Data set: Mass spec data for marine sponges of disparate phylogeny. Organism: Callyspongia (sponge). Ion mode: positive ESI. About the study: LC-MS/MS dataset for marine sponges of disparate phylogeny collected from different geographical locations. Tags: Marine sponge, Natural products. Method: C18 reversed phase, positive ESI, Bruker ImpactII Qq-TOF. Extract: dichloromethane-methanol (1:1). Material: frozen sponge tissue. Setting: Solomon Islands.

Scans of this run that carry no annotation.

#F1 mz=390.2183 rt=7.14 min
{"mz_array": [91.054,110.084,131.085,159.116,354.241,356.680,388.204,390.219],
 "intensity_array": [0.03,0.03,0.03,0.03,0.04,0.03,0.03,1.00]}

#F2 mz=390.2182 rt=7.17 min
{"mz_array": [207.099,225.109,354.241,388.203,390.219],
 "intensity_array": [0.25,0.04,0.03,0.03,1.00]}

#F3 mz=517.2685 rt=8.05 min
{"mz_array": [133.088,148.112,149.115,160.074,517.269],
 "intensity_array": [0.05,1.00,0.10,0.07,0.38]}

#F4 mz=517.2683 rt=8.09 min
{"mz_array": [133.088,148.112,149.115,160.075,517.270],
 "intensity_array": [0.05,1.00,0.10,0.07,0.40]}

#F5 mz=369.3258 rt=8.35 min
{"mz_array": [87.027,192.175,197.201,198.204,281.259,282.262,367.278,369.327],
 "intensity_array": [0.04,0.05,0.51,0.09,0.45,0.09,1.00,0.25]}

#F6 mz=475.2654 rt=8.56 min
{"mz_array": [95.085,99.044,104.107,109.101,119.085,124.999,159.117,441.336,475.268],
 "intensity_array": [0.05,0.08,0.11,0.05,0.07,0.04,0.05,0.06,1.00]}

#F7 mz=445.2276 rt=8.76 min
{"mz_array": [99.044,100.048,235.131,244.147,329.182,347.193,348.196,349.190,413.202,445.230],
 "intensity_array": [1.00,0.06,0.28,0.06,0.05,0.57,0.10,0.20,0.07,0.44]}

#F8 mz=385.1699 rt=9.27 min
{"mz_array": [93.070,107.086,124.022,135.117,144.081,260.145,291.190,369.288,383.217,385.172],
 "intensity_array": [0.05,0.09,0.05,0.11,0.07,0.07,0.06,0.06,0.06,1.00]}

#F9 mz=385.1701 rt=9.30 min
{"mz_array": [93.070,95.085,107.049,107.085,135.117,144.081,260.147,291.190,383.220,385.172],
 "intensity_array": [0.07,0.05,0.09,0.12,0.11,0.08,0.08,0.09,0.05,1.00]}

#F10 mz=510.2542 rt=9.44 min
{"mz_array": [99.044,100.048,129.048,248.201,256.183,284.178,412.219,413.222,414.217,510.256],
 "intensity_array": [1.00,0.05,0.07,0.09,0.05,0.14,0.47,0.11,0.15,0.61]}

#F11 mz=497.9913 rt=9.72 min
{"mz_array": [130.042,166.018,184.073,201.995,203.992,205.989,381.970,383.967,384.970,385.964],
 "intensity_array": [0.09,0.13,0.08,1.00,0.88,0.19,0.32,0.53,0.07,0.33]}

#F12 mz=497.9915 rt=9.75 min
{"mz_array": [130.042,166.019,168.015,184.073,201.995,203.992,205.989,381.970,383.967,385.965],
 "intensity_array": [0.10,0.14,0.07,0.09,1.00,0.91,0.21,0.33,0.59,0.34]}

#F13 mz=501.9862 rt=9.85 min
{"mz_array": [168.016,201.995,203.992,204.996,205.990,383.967,384.971,385.965,386.968,387.962],
 "intensity_array": [0.11,0.23,1.00,0.11,0.64,0.09,0.10,0.92,0.13,0.28]}

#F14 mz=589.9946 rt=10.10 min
{"mz_array": [201.995,203.992,205.990,288.032,316.027,317.031,318.025,319.028,320.022,589.997],
 "intensity_array": [1.00,0.83,0.13,0.09,0.77,0.10,0.64,0.07,0.11,0.07]}

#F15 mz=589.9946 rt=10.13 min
{"mz_array": [201.995,203.992,205.989,288.032,290.030,316.027,317.031,318.024,320.022,589.996],
 "intensity_array": [1.00,0.82,0.15,0.09,0.07,0.82,0.09,0.65,0.12,0.09]}

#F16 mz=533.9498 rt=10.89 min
{"mz_array": [70.066,166.019,201.996,203.993,205.989,377.189,417.928,418.932,419.926,421.922],
 "intensity_array": [0.08,0.09,0.63,1.00,0.28,0.11,0.61,0.09,0.48,0.18]}

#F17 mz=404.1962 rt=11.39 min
{"mz_array": [91.055,116.071,119.086,129.069,145.101,154.068,374.270,401.266,404.197],
 "intensity_array": [0.05,0.10,0.04,0.04,0.04,0.12,0.06,0.04,1.00]}

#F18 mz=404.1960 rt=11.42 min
{"mz_array": [91.054,95.085,100.113,105.070,116.071,119.085,154.068,374.269,402.092,404.197],
 "intensity_array": [0.04,0.04,0.04,0.05,0.11,0.03,0.05,0.05,0.03,1.00]}

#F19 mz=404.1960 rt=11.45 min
{"mz_array": [91.055,93.070,105.070,116.071,119.085,154.069,374.269,388.285,404.197],
 "intensity_array": [0.04,0.04,0.04,0.08,0.04,0.05,0.08,0.04,1.00]}

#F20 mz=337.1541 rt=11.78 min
{"mz_array": [98.061,109.101,116.070,121.065,122.068,144.082,335.274,337.155],
 "intensity_array": [0.04,0.03,0.07,0.05,0.03,0.04,0.06,1.00]}

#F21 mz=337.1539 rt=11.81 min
{"mz_array": [98.060,116.071,121.065,144.080,165.127,180.174,335.263,337.154],
 "intensity_array": [0.05,0.03,0.03,0.05,0.02,0.02,0.05,1.00]}

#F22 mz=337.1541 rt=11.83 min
{"mz_array": [98.060,116.070,144.081,165.127,335.262,337.154],
 "intensity_array": [0.03,0.03,0.04,0.03,0.03,1.00]}

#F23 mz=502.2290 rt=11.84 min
{"mz_array": [81.070,123.117,133.101,134.096,135.100,151.112,348.173,349.177,350.171,351.173],
 "intensity_array": [0.04,0.10,0.03,1.00,0.09,0.04,0.67,0.13,0.19,0.05]}

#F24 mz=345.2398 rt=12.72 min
{"mz_array": [93.070,120.081,121.100,133.101,144.081,253.195,330.279,331.226,343.225,345.240],
 "intensity_array": [0.05,0.05,0.05,0.05,0.09,0.10,0.07,0.13,0.14,1.00]}

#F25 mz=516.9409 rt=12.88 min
{"mz_array": [143.026,171.021,179.002,180.999,206.997,208.994,242.974,244.971,246.968,516.942],
 "intensity_array": [0.31,0.10,0.54,0.29,0.45,0.24,1.00,0.84,0.14,0.14]}

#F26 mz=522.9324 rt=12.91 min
{"mz_array": [143.026,145.023,179.002,180.999,182.996,208.994,210.992,244.971,246.968,520.937],
 "intensity_array": [0.24,0.26,0.23,0.63,0.23,0.49,0.18,1.00,1.00,0.24]}

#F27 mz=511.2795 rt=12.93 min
{"mz_array": [104.107,143.025,144.033,171.020,179.002,206.997,242.974,243.977,272.978,511.279],
 "intensity_array": [0.06,0.19,0.04,0.07,0.40,0.33,1.00,0.07,0.05,0.09]}

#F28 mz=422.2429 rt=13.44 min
{"mz_array": [86.096,107.085,119.085,134.096,154.084,160.075,309.160,422.243],
 "intensity_array": [0.03,0.01,0.01,0.02,0.01,0.01,0.01,1.00]}

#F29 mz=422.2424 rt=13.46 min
{"mz_array": [86.097,95.085,105.069,119.085,121.101,309.159,422.243],
 "intensity_array": [0.02,0.01,0.02,0.02,0.02,0.02,1.00]}

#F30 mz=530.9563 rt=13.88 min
{"mz_array": [143.025,179.002,180.999,201.994,206.996,208.994,242.973,244.970,286.993,288.990],
 "intensity_array": [0.25,0.51,0.26,0.14,0.45,0.23,1.00,0.81,0.31,0.28]}

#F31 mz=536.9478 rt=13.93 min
{"mz_array": [143.025,145.022,179.002,180.999,182.996,208.994,244.970,246.967,288.990,290.987],
 "intensity_array": [0.23,0.20,0.21,0.57,0.23,0.48,0.98,1.00,0.27,0.33]}

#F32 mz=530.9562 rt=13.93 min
{"mz_array": [143.025,179.002,180.999,201.994,206.996,208.993,242.973,244.970,286.993,288.990],
 "intensity_array": [0.32,0.61,0.31,0.18,0.51,0.28,1.00,0.81,0.30,0.27]}

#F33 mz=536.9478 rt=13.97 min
{"mz_array": [145.022,179.002,180.999,182.996,208.994,244.970,246.968,288.990,290.987,534.952],
 "intensity_array": [0.19,0.19,0.54,0.20,0.47,1.00,0.92,0.25,0.35,0.21]}

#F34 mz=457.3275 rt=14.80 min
{"mz_array": [144.080,455.340,457.328],
 "intensity_array": [0.16,0.04,1.00]}

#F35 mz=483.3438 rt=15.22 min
{"mz_array": [104.107,124.999,184.073,481.363,483.344],
 "intensity_array": [0.11,0.03,0.05,0.02,1.00]}

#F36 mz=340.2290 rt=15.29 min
{"mz_array": [86.990,119.016,338.268,338.341,340.230],
 "intensity_array": [0.09,0.11,0.14,0.22,1.00]}

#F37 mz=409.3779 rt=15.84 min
{"mz_array": [87.055,88.058,105.070,409.378],
 "intensity_array": [1.00,0.04,0.03,0.67]}

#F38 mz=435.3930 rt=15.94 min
{"mz_array": [87.055,144.080,435.394],
 "intensity_array": [1.00,0.04,0.85]}

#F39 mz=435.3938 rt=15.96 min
{"mz_array": [87.055,88.058,435.394],
 "intensity_array": [1.00,0.03,0.85]}

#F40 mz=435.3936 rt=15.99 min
{"mz_array": [87.055,88.058,105.069,435.394],
 "intensity_array": [1.00,0.04,0.05,0.83]}

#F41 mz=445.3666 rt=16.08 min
{"mz_array": [103.039,105.069,119.085,131.085,353.321,354.323,371.332,445.366],
 "intensity_array": [0.65,0.74,0.28,0.35,0.98,0.30,0.36,1.00]}

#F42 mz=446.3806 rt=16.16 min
{"mz_array": [95.085,103.038,353.320,444.300,446.381],
 "intensity_array": [0.04,0.04,0.05,0.04,1.00]}

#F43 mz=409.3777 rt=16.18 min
{"mz_array": [87.055,88.058,409.378],
 "intensity_array": [1.00,0.04,0.83]}

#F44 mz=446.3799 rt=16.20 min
{"mz_array": [353.319,446.381],
 "intensity_array": [0.05,1.00]}

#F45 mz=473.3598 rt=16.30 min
{"mz_array": [101.060,144.080,160.076,471.388,473.360],
 "intensity_array": [0.08,0.06,0.07,0.06,1.00]}

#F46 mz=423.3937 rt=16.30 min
{"mz_array": [87.055,105.070,144.081,423.393],
 "intensity_array": [1.00,0.04,0.10,0.77]}

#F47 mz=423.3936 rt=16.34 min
{"mz_array": [87.055,88.058,144.080,423.394],
 "intensity_array": [1.00,0.04,0.04,0.93]}

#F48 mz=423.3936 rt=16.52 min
{"mz_array": [87.055,88.058,423.394],
 "intensity_array": [1.00,0.04,0.76]}

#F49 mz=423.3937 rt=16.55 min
{"mz_array": [87.055,88.058,423.394],
 "intensity_array": [1.00,0.04,0.74]}

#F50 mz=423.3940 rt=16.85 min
{"mz_array": [87.055,88.058,144.081,423.394],
 "intensity_array": [1.00,0.03,0.05,0.83]}

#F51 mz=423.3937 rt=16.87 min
{"mz_array": [87.055,88.058,144.080,423.394],
 "intensity_array": [1.00,0.02,0.03,0.82]}

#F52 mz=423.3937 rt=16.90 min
{"mz_array": [87.055,88.058,144.080,423.394],
 "intensity_array": [1.00,0.03,0.04,0.82]}

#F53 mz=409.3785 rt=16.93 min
{"mz_array": [87.055,88.058,184.073,409.378],
 "intensity_array": [1.00,0.05,0.09,0.77]}

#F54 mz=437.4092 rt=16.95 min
{"mz_array": [87.055,88.058,437.409],
 "intensity_array": [1.00,0.04,0.71]}

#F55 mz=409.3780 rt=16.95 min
{"mz_array": [87.055,184.073,409.379],
 "intensity_array": [1.00,0.10,0.74]}

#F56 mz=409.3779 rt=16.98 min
{"mz_array": [87.055,88.058,184.073,409.379],
 "intensity_array": [1.00,0.04,0.09,0.56]}

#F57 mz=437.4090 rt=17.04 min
{"mz_array": [87.055,88.058,437.409],
 "intensity_array": [1.00,0.04,0.87]}

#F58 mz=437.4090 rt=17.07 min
{"mz_array": [87.055,88.058,437.409],
 "intensity_array": [1.00,0.05,0.99]}

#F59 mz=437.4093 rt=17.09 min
{"mz_array": [87.055,88.058,437.410],
 "intensity_array": [0.95,0.05,1.00]}

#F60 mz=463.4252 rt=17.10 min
{"mz_array": [87.055,360.325,463.426],
 "intensity_array": [1.00,0.09,0.83]}
